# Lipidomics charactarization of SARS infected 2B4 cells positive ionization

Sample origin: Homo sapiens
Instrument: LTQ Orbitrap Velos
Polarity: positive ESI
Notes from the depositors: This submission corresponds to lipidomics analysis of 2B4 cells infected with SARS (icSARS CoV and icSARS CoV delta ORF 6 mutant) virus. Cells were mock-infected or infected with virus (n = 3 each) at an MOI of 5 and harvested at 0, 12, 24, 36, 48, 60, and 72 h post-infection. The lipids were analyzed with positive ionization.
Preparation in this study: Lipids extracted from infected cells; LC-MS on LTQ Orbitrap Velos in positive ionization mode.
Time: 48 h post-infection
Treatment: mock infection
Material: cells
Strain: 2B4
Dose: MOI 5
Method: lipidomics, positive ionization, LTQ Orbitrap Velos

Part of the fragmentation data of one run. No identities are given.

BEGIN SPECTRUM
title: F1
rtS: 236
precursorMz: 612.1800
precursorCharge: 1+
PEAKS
285.0090 | 100
357.0668 | 93
287.0067 | 78
221.0841 | 57
355.0698 | 54
299.0610 | 46
149.0446 | 44
286.0100 | 42
301.0583 | 34
91.0574 | 31
356.0698 | 29
402.9827 | 27
239.0948 | 26
346.9732 | 22
167.0555 | 21
420.9929 | 20
283.0488 | 16
223.0806 | 15
END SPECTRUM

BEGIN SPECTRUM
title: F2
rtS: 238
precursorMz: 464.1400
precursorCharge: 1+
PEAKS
404.9402 | 100
446.0030 | 35
449.6894 | 18
287.1651 | 18
261.9352 | 17
191.8967 | 17
354.3689 | 15
275.0948 | 15
96.9377 | 14
151.0497 | 14
105.9522 | 13
END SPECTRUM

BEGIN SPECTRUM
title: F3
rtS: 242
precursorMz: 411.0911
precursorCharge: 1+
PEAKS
393.1052 | 100
274.8072 | 50
402.3260 | 36
369.1926 | 30
394.1629 | 28
367.0886 | 25
405.6829 | 20
368.3500 | 14
365.2415 | 10
323.1120 | 10
396.1311 | 8
133.1088 | 7
265.1121 | 7
355.1175 | 7
351.1671 | 7
341.2792 | 7
280.2345 | 7
383.2827 | 7
END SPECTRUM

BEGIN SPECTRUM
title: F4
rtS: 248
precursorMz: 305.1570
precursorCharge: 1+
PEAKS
287.1226 | 100
287.8587 | 19
277.1665 | 13
259.1764 | 12
122.0473 | 11
269.1758 | 11
257.2290 | 10
235.2115 | 8
295.9090 | 8
215.1577 | 8
249.7433 | 5
243.1944 | 4
233.1243 | 4
263.1138 | 4
END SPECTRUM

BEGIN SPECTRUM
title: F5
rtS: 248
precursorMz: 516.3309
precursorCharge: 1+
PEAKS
102.1276 | 100
107.9667 | 41
158.9637 | 16
326.7723 | 5
193.2220 | 5
318.3093 | 5
300.0257 | 5
142.1683 | 5
177.9465 | 4
194.8996 | 4
90.0480 | 4
END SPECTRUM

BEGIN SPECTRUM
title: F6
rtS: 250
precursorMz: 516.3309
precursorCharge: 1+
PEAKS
379.8925 | 100
499.2481 | 99
431.0345 | 67
498.2914 | 56
507.4887 | 24
486.3684 | 17
491.7317 | 9
380.9790 | 9
460.3629 | 9
455.3660 | 7
459.2749 | 7
481.2955 | 7
457.3799 | 6
500.0739 | 6
494.2916 | 5
429.2317 | 5
373.1999 | 5
508.3647 | 5
END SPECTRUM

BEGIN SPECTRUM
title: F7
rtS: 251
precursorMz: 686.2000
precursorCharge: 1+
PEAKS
431.0971 | 100
429.1835 | 37
430.1150 | 29
354.9923 | 12
343.0131 | 11
357.1422 | 11
668.4323 | 10
356.0488 | 10
669.2518 | 9
341.0221 | 9
674.2985 | 7
342.0122 | 4
677.6590 | 4
END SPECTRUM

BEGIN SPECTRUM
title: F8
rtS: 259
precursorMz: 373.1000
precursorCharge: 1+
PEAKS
287.0060 | 100
357.0670 | 51
285.0090 | 25
91.0572 | 17
286.0090 | 17
187.0961 | 13
270.9739 | 8
133.0850 | 6
END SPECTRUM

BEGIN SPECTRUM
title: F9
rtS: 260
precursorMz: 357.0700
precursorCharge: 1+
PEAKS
287.0064 | 100
357.0668 | 91
285.0091 | 34
286.0096 | 32
91.0574 | 19
270.9750 | 9
108.0442 | 5
268.9953 | 4
END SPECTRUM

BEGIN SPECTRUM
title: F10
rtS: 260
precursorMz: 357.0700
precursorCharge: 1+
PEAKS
268.9659 | 100
339.1836 | 50
266.9392 | 27
267.9619 | 20
340.1786 | 15
341.0711 | 12
287.0810 | 10
338.3590 | 9
245.2508 | 8
348.8377 | 7
321.0395 | 6
133.1056 | 5
257.1800 | 4
END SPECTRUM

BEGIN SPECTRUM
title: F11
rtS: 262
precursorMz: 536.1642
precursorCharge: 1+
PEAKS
299.0614 | 100
281.0509 | 57
149.0448 | 39
415.0359 | 33
344.9763 | 25
167.0553 | 15
359.0282 | 15
221.0842 | 9
223.0635 | 9
341.0177 | 7
239.0948 | 5
END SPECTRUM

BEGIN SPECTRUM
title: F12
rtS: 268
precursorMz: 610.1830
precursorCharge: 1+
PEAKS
355.0690 | 100
285.0088 | 36
221.0838 | 27
299.0610 | 22
239.0945 | 14
149.0446 | 13
281.0503 | 12
400.9837 | 10
415.0356 | 9
418.9944 | 7
344.9754 | 6
91.0574 | 4
167.0551 | 4
END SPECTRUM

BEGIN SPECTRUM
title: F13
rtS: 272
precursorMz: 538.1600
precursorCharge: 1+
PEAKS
301.0580 | 100
299.0608 | 86
149.0445 | 65
417.0333 | 59
283.0476 | 52
281.0505 | 44
300.0614 | 41
346.9732 | 31
167.0550 | 23
361.0240 | 21
282.0505 | 21
521.9175 | 20
151.0412 | 17
460.9508 | 13
522.9171 | 11
221.0837 | 10
344.9750 | 10
223.0675 | 10
END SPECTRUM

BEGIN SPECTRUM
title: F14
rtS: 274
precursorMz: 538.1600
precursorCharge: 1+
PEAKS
521.1217 | 100
505.1134 | 36
283.0153 | 10
281.0228 | 9
520.0858 | 9
521.7672 | 5
282.0068 | 4
END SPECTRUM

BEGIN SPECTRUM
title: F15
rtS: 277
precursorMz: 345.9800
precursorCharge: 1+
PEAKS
328.0504 | 100
108.0442 | 60
268.9779 | 28
310.0403 | 23
270.9570 | 10
328.0859 | 5
294.9935 | 5
239.0807 | 4
END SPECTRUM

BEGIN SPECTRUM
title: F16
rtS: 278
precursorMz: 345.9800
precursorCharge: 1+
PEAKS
328.0427 | 100
329.1517 | 19
327.1875 | 12
END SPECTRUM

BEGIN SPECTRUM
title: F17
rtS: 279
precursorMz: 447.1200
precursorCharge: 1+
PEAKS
361.0252 | 100
343.0146 | 49
149.0445 | 40
135.0801 | 21
359.0280 | 21
360.0271 | 18
174.9374 | 15
167.0537 | 13
151.0411 | 9
91.0574 | 9
387.1362 | 9
326.9805 | 9
149.0227 | 9
344.9910 | 7
225.0434 | 5
400.0635 | 5
206.1577 | 5
166.0999 | 5
END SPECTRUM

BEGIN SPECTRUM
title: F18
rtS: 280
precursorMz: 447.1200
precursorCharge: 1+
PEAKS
431.1164 | 100
430.4563 | 16
429.2669 | 13
174.8843 | 8
343.0054 | 4
END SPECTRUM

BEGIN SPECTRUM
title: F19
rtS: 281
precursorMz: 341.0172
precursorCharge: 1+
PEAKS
323.1751 | 100
177.0848 | 35
133.0377 | 30
322.2007 | 26
326.0522 | 20
283.1654 | 18
235.1725 | 16
265.1598 | 15
325.0298 | 13
324.1455 | 12
147.1363 | 11
277.0661 | 10
191.1386 | 9
221.1705 | 9
279.2762 | 9
239.1738 | 9
311.2996 | 6
243.2130 | 5
END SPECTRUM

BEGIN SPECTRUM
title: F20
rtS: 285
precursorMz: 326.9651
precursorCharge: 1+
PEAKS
326.9626 | 100
133.0858 | 62
98.9842 | 32
177.1122 | 9
174.9921 | 7
134.0891 | 3
221.1385 | 3
311.9417 | 3
END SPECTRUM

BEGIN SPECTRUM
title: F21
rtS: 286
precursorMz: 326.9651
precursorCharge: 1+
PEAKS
250.9543 | 100
133.0011 | 81
309.1374 | 71
177.0628 | 48
221.0520 | 41
89.0626 | 22
239.0868 | 19
283.1574 | 18
310.1192 | 13
174.9729 | 10
308.1822 | 7
265.1493 | 7
318.2126 | 4
END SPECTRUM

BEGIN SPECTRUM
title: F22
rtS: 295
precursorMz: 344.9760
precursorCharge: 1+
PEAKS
328.1577 | 100
327.1413 | 99
328.9391 | 17
326.4024 | 9
END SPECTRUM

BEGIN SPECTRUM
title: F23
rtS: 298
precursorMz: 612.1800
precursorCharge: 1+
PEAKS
357.0662 | 100
355.0691 | 69
356.0698 | 38
285.0090 | 34
221.0835 | 29
287.0059 | 23
239.0944 | 21
149.0446 | 20
299.0605 | 19
301.0575 | 16
286.0095 | 15
223.0802 | 12
283.0476 | 11
420.9924 | 10
281.0498 | 10
300.0612 | 10
402.9822 | 10
417.0300 | 9
END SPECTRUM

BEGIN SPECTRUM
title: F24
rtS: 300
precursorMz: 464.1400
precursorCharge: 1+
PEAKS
404.9400 | 100
322.8253 | 92
446.0035 | 38
195.1496 | 19
171.1396 | 17
306.7525 | 17
391.7493 | 16
354.3017 | 15
195.8447 | 14
296.9079 | 14
149.0888 | 14
141.9795 | 14
END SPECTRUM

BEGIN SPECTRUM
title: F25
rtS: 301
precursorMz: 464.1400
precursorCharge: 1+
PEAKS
447.1107 | 100
446.1414 | 72
429.1717 | 15
453.1204 | 12
455.0270 | 10
434.1843 | 7
404.1772 | 5
447.9899 | 5
464.1443 | 5
319.9295 | 4
415.7329 | 4
456.0086 | 4
348.1846 | 4
END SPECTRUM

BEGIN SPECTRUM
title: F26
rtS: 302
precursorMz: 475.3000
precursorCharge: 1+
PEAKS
419.1862 | 100
457.1998 | 20
458.2166 | 18
363.0778 | 16
416.3213 | 11
361.1100 | 5
END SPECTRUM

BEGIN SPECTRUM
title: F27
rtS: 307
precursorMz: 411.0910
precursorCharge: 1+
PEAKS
393.1739 | 100
370.6836 | 65
369.1186 | 37
394.1916 | 21
388.7373 | 15
297.1328 | 14
402.8218 | 11
401.9427 | 11
275.0758 | 11
383.9003 | 8
379.2384 | 8
351.1473 | 8
398.8134 | 7
338.2034 | 7
299.2161 | 7
375.3477 | 7
383.0967 | 6
341.3119 | 6
END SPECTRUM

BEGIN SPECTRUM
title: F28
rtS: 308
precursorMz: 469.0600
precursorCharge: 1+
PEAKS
355.0409 | 100
334.9583 | 14
451.1019 | 12
460.4727 | 7
452.0914 | 4
END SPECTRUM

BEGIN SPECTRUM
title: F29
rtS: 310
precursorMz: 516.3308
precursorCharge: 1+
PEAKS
375.8890 | 100
357.8788 | 30
281.9028 | 21
263.8922 | 19
469.8761 | 16
393.8995 | 14
380.8817 | 4
END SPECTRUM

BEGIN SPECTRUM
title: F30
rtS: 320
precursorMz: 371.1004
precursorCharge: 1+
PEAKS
285.0089 | 100
355.0691 | 42
91.0573 | 13
268.9778 | 9
299.0605 | 5
END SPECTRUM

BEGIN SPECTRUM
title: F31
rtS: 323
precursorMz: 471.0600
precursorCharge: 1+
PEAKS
336.9828 | 100
241.0007 | 84
222.9903 | 74
174.9693 | 61
357.0632 | 46
192.9800 | 33
211.0052 | 31
355.0469 | 24
296.0334 | 19
267.0311 | 19
265.0161 | 17
325.0368 | 17
337.0358 | 16
279.0313 | 15
297.0422 | 14
144.9588 | 14
237.0207 | 13
339.0530 | 12
END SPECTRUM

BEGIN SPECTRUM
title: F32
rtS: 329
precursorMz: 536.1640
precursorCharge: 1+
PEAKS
299.0611 | 100
281.0505 | 60
149.0446 | 43
415.0354 | 34
344.9756 | 24
167.0550 | 16
359.0276 | 14
395.8570 | 11
221.0839 | 10
223.0631 | 8
341.0170 | 7
324.8864 | 6
418.8738 | 5
239.0943 | 5
END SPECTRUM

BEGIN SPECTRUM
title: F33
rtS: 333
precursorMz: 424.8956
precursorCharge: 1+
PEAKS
158.9134 | 100
407.0973 | 19
406.1297 | 18
330.8909 | 9
310.9889 | 8
383.9182 | 7
408.1405 | 6
END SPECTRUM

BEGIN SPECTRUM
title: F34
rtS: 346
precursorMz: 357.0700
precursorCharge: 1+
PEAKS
268.9645 | 100
339.1434 | 83
340.1642 | 34
267.0132 | 28
245.2194 | 20
287.0170 | 18
340.9947 | 18
285.0620 | 15
115.0968 | 15
242.0135 | 11
267.9257 | 11
286.1094 | 10
297.0966 | 10
262.9085 | 9
243.0856 | 9
348.0497 | 9
337.0590 | 9
321.1554 | 8
END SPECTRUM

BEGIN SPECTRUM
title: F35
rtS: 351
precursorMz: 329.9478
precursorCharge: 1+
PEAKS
312.0720 | 100
288.9281 | 41
311.2820 | 30
313.0409 | 22
253.9836 | 8
225.1641 | 6
252.9544 | 5
307.0142 | 5
END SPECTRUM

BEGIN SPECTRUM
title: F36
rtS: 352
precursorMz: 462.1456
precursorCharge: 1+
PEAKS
445.0557 | 100
444.2452 | 62
367.8329 | 44
420.8552 | 35
453.1402 | 12
385.8753 | 11
347.9758 | 9
438.8100 | 8
427.2033 | 7
445.7094 | 6
368.8593 | 6
401.9109 | 5
420.0706 | 5
454.0425 | 4
END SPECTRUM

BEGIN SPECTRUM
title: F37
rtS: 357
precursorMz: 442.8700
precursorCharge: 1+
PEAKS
401.8217 | 100
158.9068 | 42
419.8488 | 17
425.1318 | 13
424.1983 | 7
413.2409 | 6
348.8474 | 5
329.0952 | 5
425.9501 | 5
END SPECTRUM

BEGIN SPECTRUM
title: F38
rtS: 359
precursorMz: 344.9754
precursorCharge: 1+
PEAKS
327.1123 | 100
326.1438 | 22
328.0967 | 17
329.0084 | 16
250.8643 | 11
END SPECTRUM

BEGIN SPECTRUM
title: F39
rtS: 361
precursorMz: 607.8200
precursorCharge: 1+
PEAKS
590.7396 | 100
591.3972 | 14
493.2965 | 4
END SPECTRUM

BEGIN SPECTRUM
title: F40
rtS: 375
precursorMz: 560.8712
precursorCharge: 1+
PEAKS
158.9091 | 100
543.4294 | 98
447.0786 | 35
542.4568 | 34
552.0278 | 21
525.3177 | 21
517.0463 | 17
424.9334 | 17
531.4460 | 15
544.4283 | 15
519.9723 | 14
466.9045 | 14
552.9119 | 14
489.1639 | 13
500.5150 | 11
364.7004 | 11
530.6069 | 10
533.2705 | 9
END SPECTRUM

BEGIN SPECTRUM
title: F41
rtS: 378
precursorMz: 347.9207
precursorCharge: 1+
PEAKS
330.0623 | 100
331.1212 | 23
329.3292 | 15
307.0714 | 8
306.3729 | 6
234.1101 | 5
END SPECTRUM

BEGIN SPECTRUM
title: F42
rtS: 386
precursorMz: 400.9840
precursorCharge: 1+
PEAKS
383.1905 | 100
201.0676 | 54
329.1690 | 51
384.1758 | 38
385.9747 | 29
371.2267 | 25
382.3707 | 23
359.9597 | 23
300.1375 | 21
195.1086 | 17
311.0996 | 17
255.2387 | 14
301.2360 | 11
307.0046 | 10
287.1199 | 10
283.2852 | 10
299.1219 | 9
269.1065 | 9
END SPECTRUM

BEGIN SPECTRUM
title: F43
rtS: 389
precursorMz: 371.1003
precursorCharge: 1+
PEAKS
285.0089 | 100
355.0690 | 42
91.0573 | 15
268.9780 | 8
299.0603 | 5
266.9989 | 4
165.0880 | 4
END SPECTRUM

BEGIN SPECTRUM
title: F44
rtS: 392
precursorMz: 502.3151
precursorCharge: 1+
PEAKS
133.0854 | 100
121.0281 | 74
158.9636 | 50
409.1049 | 47
119.0859 | 45
485.1227 | 35
377.8367 | 34
374.3336 | 30
338.2655 | 30
291.2315 | 30
220.8488 | 29
179.8417 | 28
490.9558 | 27
121.0658 | 26
375.0811 | 26
247.2989 | 25
END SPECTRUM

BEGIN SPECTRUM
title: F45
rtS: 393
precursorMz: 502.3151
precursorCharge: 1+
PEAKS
485.2385 | 100
460.7180 | 60
461.8420 | 54
484.1387 | 42
361.2992 | 24
415.2207 | 15
479.8490 | 13
493.9810 | 11
472.1414 | 10
478.8905 | 9
467.2376 | 8
458.2439 | 8
388.0212 | 8
485.9995 | 7
466.3229 | 7
407.8897 | 6
492.8556 | 6
388.9670 | 6
END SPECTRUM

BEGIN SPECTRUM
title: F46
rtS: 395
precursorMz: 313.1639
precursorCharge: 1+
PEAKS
195.0753 | 100
295.0483 | 56
255.0803 | 18
239.1059 | 7
204.9895 | 6
267.0557 | 6
271.1475 | 6
237.0692 | 5
296.1383 | 4
END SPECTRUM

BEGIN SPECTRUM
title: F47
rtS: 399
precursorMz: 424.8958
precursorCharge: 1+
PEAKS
158.8976 | 100
407.1524 | 62
406.1789 | 58
383.9444 | 13
408.1317 | 11
330.8560 | 9
389.1685 | 8
311.0612 | 7
388.1772 | 5
395.2804 | 4
END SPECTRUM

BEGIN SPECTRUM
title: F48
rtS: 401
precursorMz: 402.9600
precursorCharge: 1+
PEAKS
402.9553 | 100
283.2630 | 23
386.9305 | 23
344.9754 | 20
345.9770 | 16
195.0802 | 9
385.0571 | 4
167.0848 | 4
284.2658 | 4
270.2814 | 3
194.8733 | 3
384.0577 | 3
212.8861 | 3
303.8717 | 3
388.9117 | 3
215.1414 | 3
389.9229 | 3
326.9670 | 2
END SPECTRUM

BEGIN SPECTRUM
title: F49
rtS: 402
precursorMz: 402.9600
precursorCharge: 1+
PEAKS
385.1445 | 100
386.0310 | 60
283.2891 | 27
387.9438 | 26
308.9028 | 23
289.0231 | 23
384.2415 | 16
386.9786 | 15
359.1119 | 15
357.1676 | 15
362.0107 | 12
284.2222 | 10
393.7180 | 10
373.2872 | 7
202.1452 | 7
361.1703 | 6
271.0757 | 6
330.2234 | 6
END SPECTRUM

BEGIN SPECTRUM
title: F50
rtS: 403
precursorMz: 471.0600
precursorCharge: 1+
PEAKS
336.9828 | 100
241.0007 | 98
222.9902 | 73
174.9691 | 58
411.2095 | 53
357.0634 | 38
192.9799 | 31
211.0056 | 29
267.0316 | 26
355.0468 | 23
233.1502 | 21
237.0210 | 18
325.0346 | 18
265.0156 | 17
296.0342 | 17
441.2207 | 16
144.9591 | 13
339.0539 | 12
END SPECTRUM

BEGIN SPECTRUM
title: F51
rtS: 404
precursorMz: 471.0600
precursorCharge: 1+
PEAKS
357.0568 | 100
453.9191 | 16
453.2005 | 14
336.9809 | 12
441.2834 | 11
454.8745 | 9
377.9474 | 6
END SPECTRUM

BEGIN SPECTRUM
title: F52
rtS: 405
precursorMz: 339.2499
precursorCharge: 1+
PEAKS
269.0869 | 100
321.1863 | 95
211.0774 | 58
322.1951 | 33
303.2463 | 21
225.1597 | 21
279.1041 | 20
293.1389 | 12
304.3554 | 12
209.0200 | 8
165.1143 | 8
311.0658 | 7
265.1613 | 7
295.1321 | 6
223.1210 | 6
233.1273 | 6
281.1913 | 6
283.2386 | 6
END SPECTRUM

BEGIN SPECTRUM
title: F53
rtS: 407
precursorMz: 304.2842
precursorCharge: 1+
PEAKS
287.1714 | 100
286.1355 | 87
269.1893 | 25
122.1020 | 13
256.2848 | 13
259.2030 | 12
287.9998 | 12
258.1861 | 10
211.1748 | 9
268.2080 | 9
244.1268 | 8
191.1131 | 8
276.0309 | 6
277.1001 | 6
263.9346 | 6
263.1007 | 6
262.1417 | 6
245.1004 | 4
END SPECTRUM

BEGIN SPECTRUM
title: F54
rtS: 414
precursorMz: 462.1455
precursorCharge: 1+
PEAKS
445.1056 | 100
444.2223 | 65
427.1678 | 22
420.8757 | 19
367.9077 | 14
452.9970 | 8
401.9040 | 8
348.0344 | 5
402.9706 | 5
454.0013 | 5
445.8811 | 4
END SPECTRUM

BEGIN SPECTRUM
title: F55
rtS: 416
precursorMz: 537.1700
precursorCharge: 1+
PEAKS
520.1368 | 100
504.1113 | 34
495.8804 | 33
519.3319 | 19
281.0316 | 10
282.0266 | 10
496.8403 | 10
513.8267 | 9
520.9834 | 5
END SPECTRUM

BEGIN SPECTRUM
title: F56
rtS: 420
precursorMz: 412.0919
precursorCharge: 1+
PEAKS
395.1478 | 100
394.2223 | 85
329.9361 | 21
403.8260 | 19
323.1980 | 17
227.0347 | 12
393.2787 | 12
298.0768 | 12
402.9915 | 11
371.0703 | 11
342.2637 | 8
370.2764 | 8
377.2315 | 8
337.1529 | 8
368.3585 | 8
395.9974 | 7
384.1837 | 7
367.3330 | 7
END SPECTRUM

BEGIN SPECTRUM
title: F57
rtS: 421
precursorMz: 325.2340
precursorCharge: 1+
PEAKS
255.0822 | 100
211.0854 | 35
307.2125 | 15
209.0294 | 8
279.2006 | 7
165.0252 | 6
END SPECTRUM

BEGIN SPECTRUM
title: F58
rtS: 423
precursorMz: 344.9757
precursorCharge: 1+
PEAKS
327.1117 | 100
326.2605 | 25
328.1071 | 18
328.9689 | 12
250.9830 | 6
313.1996 | 6
309.0797 | 5
285.1516 | 4
241.1838 | 4
END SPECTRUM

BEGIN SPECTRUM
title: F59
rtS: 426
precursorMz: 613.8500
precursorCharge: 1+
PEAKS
572.8324 | 100
596.1070 | 45
590.8300 | 23
597.1396 | 22
357.0255 | 22
595.4107 | 19
358.0566 | 18
356.0266 | 12
355.1230 | 9
500.0899 | 7
358.9985 | 6
499.2834 | 6
583.4901 | 4
579.2840 | 4
END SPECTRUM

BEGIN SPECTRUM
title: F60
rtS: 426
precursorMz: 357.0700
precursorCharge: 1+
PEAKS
287.0063 | 100
357.0667 | 94
286.0095 | 60
285.0091 | 44
91.0573 | 21
270.9749 | 8
108.0442 | 5
268.9806 | 5
268.9905 | 5
269.9778 | 4
END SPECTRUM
